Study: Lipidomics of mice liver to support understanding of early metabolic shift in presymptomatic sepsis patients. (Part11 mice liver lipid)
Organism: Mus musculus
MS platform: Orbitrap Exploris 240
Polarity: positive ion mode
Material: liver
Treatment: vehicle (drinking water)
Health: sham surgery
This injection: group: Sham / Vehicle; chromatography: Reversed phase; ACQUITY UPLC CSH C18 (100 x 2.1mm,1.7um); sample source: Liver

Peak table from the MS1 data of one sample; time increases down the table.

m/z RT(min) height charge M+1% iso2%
503.107 4.14 2.7e6 1 51 21
638.270 4.14 2.6e6 1 47 31
299.062 4.14 2.1e6 - - -
209.102 4.14 7.8e5 - - -
652.285 4.14 7.8e5 1 55 -
623.236 4.14 6.0e5 - - -
622.238 4.14 5.6e5 - - -
600.147 4.14 5.6e5 1 58 -
281.053 4.14 5.1e5 - - -
301.059 4.14 4.4e5 - - -
581.198 4.14 4.1e5 - - -
214.918 4.14 4.0e5 - - -
300.061 4.14 3.7e5 - - -
356.070 4.14 3.4e5 - - -
740.220 4.14 3.3e5 - - -
656.226 4.15 1.6e6 - - -
617.153 4.15 1.3e6 1 64 53
203.086 4.15 1.1e6 - - -
597.173 4.15 1.0e6 - - -
599.152 4.15 1.0e6 - - -
649.124 4.15 7.4e5 1 53 51
610.239 4.15 6.7e5 - - -
536.165 4.15 6.3e5 1 48 -
579.197 4.15 5.3e5 - - -
602.179 4.15 4.1e5 - - -
759.235 4.15 3.9e5 3 106 -
601.180 4.15 3.8e5 - - -
227.450 4.15 3.2e5 - - -
684.258 4.15 3.0e5 - - -
503.887 4.16 1.5e6 2 62 -
593.158 4.16 1.5e6 1 50 19
415.037 4.16 3.9e5 - - -
1006.767 4.16 3.8e5 - - -
350.892 4.16 3.6e5 - - -
850.178 4.17 7.0e5 - - -
300.145 4.17 4.6e5 - - -
288.922 4.17 4.4e5 - - -
879.210 4.17 3.5e5 1 82 -
441.298 4.17 3.3e5 - - -
822.147 4.18 3.5e6 1 79 71
633.150 4.18 8.3e5 1 60 38
851.179 4.18 6.2e5 1 71 -
878.209 4.19 3.9e5 - - -
852.230 4.24 1.5e6 1 79 67
730.245 4.25 4.4e6 1 66 48
685.187 4.25 2.2e6 - - -
758.276 4.25 1.9e6 1 57 50
686.188 4.25 1.6e6 - - -
707.169 4.25 1.4e6 1 66 47
723.143 4.25 1.3e6 1 64 53
687.186 4.25 1.2e6 1 31 12
744.261 4.25 1.1e6 1 73 -
505.087 4.25 1.0e6 1 46 33
688.190 4.25 4.8e5 1 28 -
521.118 4.25 4.1e5 - - -
566.212 4.28 3.6e5 1 50 35
431.105 4.28 3.5e5 1 41 25
538.181 4.29 2.6e6 1 50 33
598.149 4.31 8.9e5 1 52 44
726.531 4.34 1.0e6 1 46 15
926.250 4.34 4.4e5 1 86 87
822.564 4.34 3.2e5 - - -
670.468 4.35 1.1e6 1 44 -
698.499 4.35 4.8e5 1 36 -
778.194 4.35 3.6e5 - - -
865.195 4.35 3.5e5 1 74 53
843.077 4.35 3.1e5 - - -
809.224 4.35 3.0e5 - - -
822.147 4.36 4.1e6 1 78 61
714.250 4.36 1.9e6 1 60 44
850.178 4.36 1.1e6 1 78 57
878.210 4.36 4.6e5 1 79 62
864.194 4.36 3.8e5 - - -
788.196 4.37 1.1e6 1 77 -
429.089 4.37 8.3e5 1 36 27
804.227 4.38 3.2e6 1 74 60
727.143 4.38 2.4e6 1 72 59
818.242 4.38 2.0e6 1 83 67
776.195 4.38 6.0e5 1 59 -
852.230 4.39 1.4e6 1 81 59
767.135 4.39 1.4e6 1 68 60
708.170 4.40 6.1e5 - - -
745.154 4.40 6.1e5 1 76 65
503.887 4.40 6.0e5 2 75 -
734.243 4.40 3.6e5 - - -
632.224 4.40 3.0e5 - - -
667.176 4.41 4.4e6 1 64 47
759.276 4.41 1.3e6 1 57 32
780.191 4.41 9.7e5 1 65 58
758.276 4.42 1.6e6 - - -
537.169 4.43 4.0e5 - - -
355.070 4.44 1.5e6 - - -
239.095 4.44 1.2e6 1 17 10
535.170 4.44 9.7e5 - - -
223.067 4.44 4.4e5 - - -
223.059 4.44 3.4e5 - - -
972.164 4.46 1.9e6 1 88 90
221.084 4.46 9.8e5 - - -
536.170 4.46 6.1e5 - - -
1030.225 4.46 5.6e5 1 59 31
